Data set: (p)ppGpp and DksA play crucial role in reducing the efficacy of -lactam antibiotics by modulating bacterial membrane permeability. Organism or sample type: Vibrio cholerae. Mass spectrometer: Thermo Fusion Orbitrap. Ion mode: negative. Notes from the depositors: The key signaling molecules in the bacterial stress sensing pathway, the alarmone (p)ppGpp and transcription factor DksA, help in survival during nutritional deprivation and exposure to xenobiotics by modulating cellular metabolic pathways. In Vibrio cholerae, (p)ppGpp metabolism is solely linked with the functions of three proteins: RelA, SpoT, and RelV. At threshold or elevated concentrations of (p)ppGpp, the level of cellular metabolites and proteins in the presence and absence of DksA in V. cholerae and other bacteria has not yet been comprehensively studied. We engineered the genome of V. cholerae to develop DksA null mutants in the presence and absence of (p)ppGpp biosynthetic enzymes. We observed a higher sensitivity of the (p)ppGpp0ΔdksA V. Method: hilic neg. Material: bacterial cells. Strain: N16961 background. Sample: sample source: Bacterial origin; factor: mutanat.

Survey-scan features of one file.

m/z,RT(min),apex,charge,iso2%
161.0453,3.21,5.3e4,-,-
266.0785,3.21,3.5e4,-,-
242.9854,3.21,2.8e4,-,-
205.1598,3.21,2.5e4,-,-
173.0122,3.21,1.8e4,-,-
274.1410,3.21,1.3e4,-,-
173.0455,3.21,1.1e4,-,-
212.0751,3.21,8.1e3,-,-
199.9693,3.21,7.3e3,-,-
159.0298,3.21,7.2e3,-,-
217.1082,3.21,6.5e3,-,-
207.1391,3.21,5.9e3,-,-
132.0301,3.24,4.8e4,-,-
229.0832,3.24,2.8e4,-,-
269.2488,3.24,1.5e4,-,-
228.9869,3.24,1.2e4,-,-
164.8381,3.24,1.2e4,-,-
672.4096,3.24,1.1e4,-,-
213.1860,3.24,1.0e4,-,-
544.5127,3.24,1.0e4,-,-
96.0089,3.24,9.2e3,-,-
526.5415,3.24,6.3e3,-,-
85.0041,3.24,5.8e3,-,-
567.5372,3.24,5.7e3,-,-
511.5759,3.24,5.3e3,-,-
238.8012,3.24,5.0e3,-,-
211.1340,3.24,4.5e3,-,-
185.9939,3.27,4.1e4,-,-
144.0665,3.27,3.3e4,-,-
203.9648,3.27,2.5e4,-,-
213.0129,3.27,1.9e4,-,-
275.9006,3.27,1.7e4,-,-
187.9909,3.27,1.6e4,-,-
688.3834,3.27,1.5e4,-,-
226.0124,3.27,1.5e4,-,-
211.9967,3.27,1.4e4,-,-
351.8305,3.27,1.2e4,-,-
686.3862,3.27,1.1e4,-,-
277.8978,3.27,1.0e4,-,-
349.8332,3.27,9.9e3,-,-
988.1088,3.27,9.5e3,-,-
764.3134,3.27,8.8e3,-,-
676.4043,3.27,8.0e3,-,-
200.1737,3.27,7.8e3,-,-
224.1657,3.27,7.5e3,-,-
509.5786,3.27,7.3e3,-,-
290.8740,3.27,7.1e3,-,-
196.0227,3.27,7.0e3,-,-
288.8771,3.27,6.9e3,-,-
974.1322,3.27,6.9e3,-,-
992.1029,3.27,6.8e3,-,-
984.1144,3.27,6.6e3,-,-
522.5473,3.27,6.3e3,-,-
493.6046,3.27,5.8e3,-,-
502.6568,3.27,5.6e3,-,-
166.0090,3.27,5.4e3,-,-
409.7892,3.27,5.3e3,-,-
620.4428,3.27,4.9e3,-,-
164.0119,3.30,1.9e4,-,-
227.9607,3.30,1.6e4,-,-
135.0451,3.30,1.4e4,-,-
201.8020,3.30,1.2e4,-,-
425.7631,3.30,1.0e4,-,-
112.9878,3.30,1.0e4,-,-
335.8564,3.30,7.5e3,-,-
462.5912,3.30,7.0e3,-,-
166.8341,3.30,5.9e3,-,-
748.3396,3.30,4.7e3,-,-
129.0322,3.30,4.5e3,-,-
417.3224,3.33,5.1e4,-,-
297.1532,3.33,4.1e4,-,-
693.4720,3.33,4.0e4,-,-
206.0670,3.33,1.6e4,-,-
309.1728,3.33,1.5e4,-,-
279.2331,3.33,1.2e4,-,-
293.1276,3.33,1.1e4,-,-
300.0858,3.33,6.2e3,-,-
470.5801,3.33,6.2e3,-,-
128.9990,3.33,5.7e3,-,-
278.8615,3.33,4.8e3,-,-
488.5514,3.33,4.7e3,-,-
115.9205,3.36,9.6e3,-,-
185.1547,3.36,8.9e3,-,-
108.0215,3.36,8.4e3,-,-
225.0535,3.36,7.1e3,-,-
487.6642,3.36,6.3e3,-,-
345.7393,3.36,4.6e3,-,-
254.0802,3.39,4.9e4,-,-
256.0773,3.39,2.2e4,-,-
154.9655,3.39,1.9e4,-,-
361.7134,3.39,1.0e4,-,-
399.0773,3.39,6.9e3,-,-
221.0456,3.39,6.3e3,-,-
699.4797,3.39,5.6e3,-,-
139.0229,3.42,3.4e4,-,-
250.1450,3.42,2.2e4,-,-
126.0171,3.42,1.0e4,-,-
372.9885,3.42,8.0e3,-,-
408.9466,3.42,7.5e3,-,-
265.0963,3.42,6.2e3,-,-
